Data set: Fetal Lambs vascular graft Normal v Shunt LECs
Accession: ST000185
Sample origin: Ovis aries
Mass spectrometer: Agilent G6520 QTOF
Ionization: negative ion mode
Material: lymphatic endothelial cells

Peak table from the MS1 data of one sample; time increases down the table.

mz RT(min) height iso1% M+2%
192.994 12.80 1.7e3 - -
605.988 12.80 1.5e3 - -
662.328 12.80 1.4e3 - -
645.893 12.80 1.4e3 - -
550.858 12.80 1.4e3 - -
370.002 12.80 1.4e3 - -
329.988 12.82 1.6e3 - -
646.871 12.82 1.4e3 - -
484.885 12.84 1.7e3 - -
386.857 12.84 1.7e3 - -
468.855 12.85 2.6e3 - -
554.937 12.85 1.8e3 - -
256.923 12.87 4.5e3 - -
198.965 12.87 1.8e3 - -
526.882 12.87 1.4e3 - -
153.065 12.87 1.4e3 - -
362.891 12.89 3.4e3 - -
402.878 12.89 3.3e3 - -
171.075 12.89 2.8e3 - -
242.960 12.89 2.7e3 - -
382.995 12.89 2.3e3 - -
247.982 12.89 2.2e3 - -
448.973 12.89 1.7e3 - -
277.038 12.89 1.6e3 - -
235.009 12.90 2.3e3 - -
508.845 12.90 1.5e3 - -
333.877 12.92 2.4e3 - -
343.010 12.92 2.0e3 - -
488.961 12.92 1.7e3 - -
594.924 12.92 1.5e3 - -
507.013 12.92 1.4e3 - -
588.834 12.94 2.0e3 - -
454.874 12.94 1.6e3 - -
614.803 12.94 1.6e3 - -
245.113 12.94 1.5e3 - -
253.077 12.95 2.1e3 - -
398.794 12.95 1.9e3 - -
273.038 12.97 1.4e3 - -
192.996 12.99 2.0e3 - -
199.074 12.99 1.5e3 - -
840.737 12.99 1.4e3 - -
319.052 13.00 2.7e3 - -
479.009 13.00 1.8e3 - -
398.798 13.00 1.8e3 - -
299.171 13.02 3.4e3 - -
331.000 13.02 1.7e3 - -
295.906 13.04 1.7e3 - -
425.014 13.04 1.5e3 - -
221.018 13.05 5.0e3 - -
263.025 13.05 2.5e3 - -
465.002 13.05 1.7e3 - -
455.057 13.05 1.6e3 - -
375.870 13.05 1.5e3 - -
584.967 13.05 1.5e3 - -
296.916 13.07 3.1e3 - -
260.022 13.07 2.5e3 - -
791.734 13.07 2.4e3 - -
521.026 13.07 1.5e3 - -
309.102 13.07 1.4e3 - -
251.062 13.09 2.7e3 - -
1032.805 13.09 2.4e3 - -
373.056 13.10 3.1e3 - -
439.029 13.10 2.3e3 - -
415.070 13.10 2.3e3 - -
928.776 13.10 1.7e3 - -
544.993 13.10 1.7e3 - -
926.839 13.12 2.9e3 - -
714.910 13.12 2.6e3 - -
401.049 13.12 2.2e3 - -
833.867 13.12 1.8e3 - -
906.843 13.12 1.6e3 - -
631.076 13.12 1.4e3 - -
608.946 13.14 5.5e3 - -
267.093 13.14 5.3e3 - -
333.065 13.14 4.4e3 - -
1098.777 13.14 4.3e3 30 -
886.848 13.14 3.6e3 27 -
163.048 13.14 3.4e3 - -
780.883 13.14 3.3e3 - -
235.007 13.14 2.4e3 - -
273.045 13.14 2.2e3 - -
820.873 13.14 1.8e3 - -
256.237 13.14 1.4e3 - -
189.946 13.14 1.4e3 - -
207.068 13.15 3.0e3 - -
769.818 13.15 2.8e3 - -
273.043 13.15 2.5e3 - -
992.810 13.15 2.1e3 - -
349.095 13.15 1.5e3 - -
1067.715 13.15 1.4e3 - -
201.025 13.15 1.4e3 - -
1173.679 13.15 1.4e3 - -
199.070 13.15 1.4e3 - -
674.919 13.17 5.0e3 - -
221.015 13.17 3.8e3 - -
254.900 13.17 2.6e3 - -
203.056 13.17 2.4e3 - -
468.857 13.17 2.0e3 - -
353.944 13.19 1.4e3 - -
248.980 13.20 3.4e3 - -
1138.767 13.20 2.3e3 - -
522.862 13.20 1.9e3 - -
853.862 13.20 1.7e3 - -
875.782 13.22 2.4e3 - -
329.985 13.22 1.8e3 - -
143.104 13.22 1.8e3 - -
218.981 13.22 1.7e3 - -
322.890 13.22 1.4e3 - -
802.799 13.24 3.3e3 26 -
908.760 13.24 2.0e3 - -
479.009 13.24 1.7e3 - -
280.900 13.24 1.4e3 - -
696.836 13.25 3.3e3 - -
1014.726 13.25 1.8e3 41 -
1120.689 13.25 1.5e3 - -
1140.702 13.25 1.4e3 - -
749.821 13.27 3.6e3 - -
668.767 13.27 2.1e3 - -
414.811 13.27 1.6e3 - -
324.949 13.27 1.5e3 - -
855.786 13.29 2.9e3 - -
263.028 13.29 2.4e3 - -
663.854 13.29 1.4e3 - -
613.295 13.29 1.4e3 - -
822.801 13.30 2.7e3 - -
981.747 13.30 2.0e3 - -
1076.649 13.30 1.6e3 - -
1182.614 13.30 1.5e3 - -
1116.639 13.32 3.0e3 - -
218.987 13.32 2.0e3 - -
189.944 13.32 1.7e3 - -
482.870 13.34 4.3e3 - -
248.975 13.34 3.6e3 - -
928.765 13.34 2.3e3 - -
1034.733 13.34 1.4e3 - -
416.895 13.35 5.5e3 - -
348.906 13.35 1.6e3 - -
646.788 13.37 2.6e3 - -
386.859 13.37 2.4e3 - -
716.839 13.39 1.7e3 - -
1014.713 13.39 1.6e3 - -
932.697 13.39 1.6e3 - -
858.719 13.39 1.5e3 - -
1003.668 13.40 2.4e3 - -
961.752 13.40 2.1e3 - -
1089.634 13.40 2.1e3 - -
507.838 13.40 1.5e3 - -
458.908 13.42 4.2e3 - -
402.878 13.42 3.8e3 - -
719.763 13.42 2.2e3 - -
300.987 13.42 1.9e3 - -
138.869 13.42 1.7e3 - -
1034.723 13.42 1.6e3 - -
540.819 13.44 4.1e3 - -
1037.656 13.44 1.7e3 61 -
732.090 13.44 1.4e3 - -
640.781 13.44 1.4e3 51 -
496.833 13.44 1.4e3 - -
602.791 13.45 1.8e3 - -
1162.613 13.45 1.5e3 - -
897.704 13.47 3.5e3 - -
881.024 13.47 1.4e3 - -
877.707 13.49 4.0e3 27 -
613.799 13.49 2.8e3 - -
247.984 13.49 1.6e3 - -
825.727 13.50 4.1e3 54 -
1142.615 13.50 3.3e3 22 -
950.685 13.50 2.5e3 25 -
789.399 13.50 2.0e3 - -
1109.629 13.50 1.8e3 - -
434.855 13.52 4.5e3 - -
1056.650 13.52 2.2e3 - -
478.821 13.52 1.5e3 - -
844.720 13.54 4.5e3 17 -
802.783 13.54 2.6e3 - -
192.997 13.54 2.4e3 - -
984.690 13.54 2.1e3 - -
522.857 13.54 1.8e3 - -
263.026 13.55 2.2e3 - -
908.735 13.55 1.8e3 - -
838.055 13.55 1.7e3 - -
895.366 13.55 1.4e3 - -
164.979 13.57 3.4e3 - -
983.670 13.57 3.1e3 - -
754.082 13.57 1.8e3 - -
860.045 13.57 1.7e3 - -
428.851 13.57 1.6e3 - -
873.372 13.57 1.5e3 - -
562.800 13.59 3.7e3 - -
683.437 13.59 2.0e3 - -
218.985 13.59 1.8e3 - -
719.259 13.59 1.7e3 - -
633.295 13.59 1.5e3 - -
772.243 13.59 1.4e3 - -
179.012 13.60 1.6e3 - -
353.874 13.60 1.6e3 - -
686.275 13.60 1.5e3 67 -
401.368 13.62 2.5e3 - -
666.279 13.62 1.9e3 84 -
791.738 13.64 4.9e3 - -
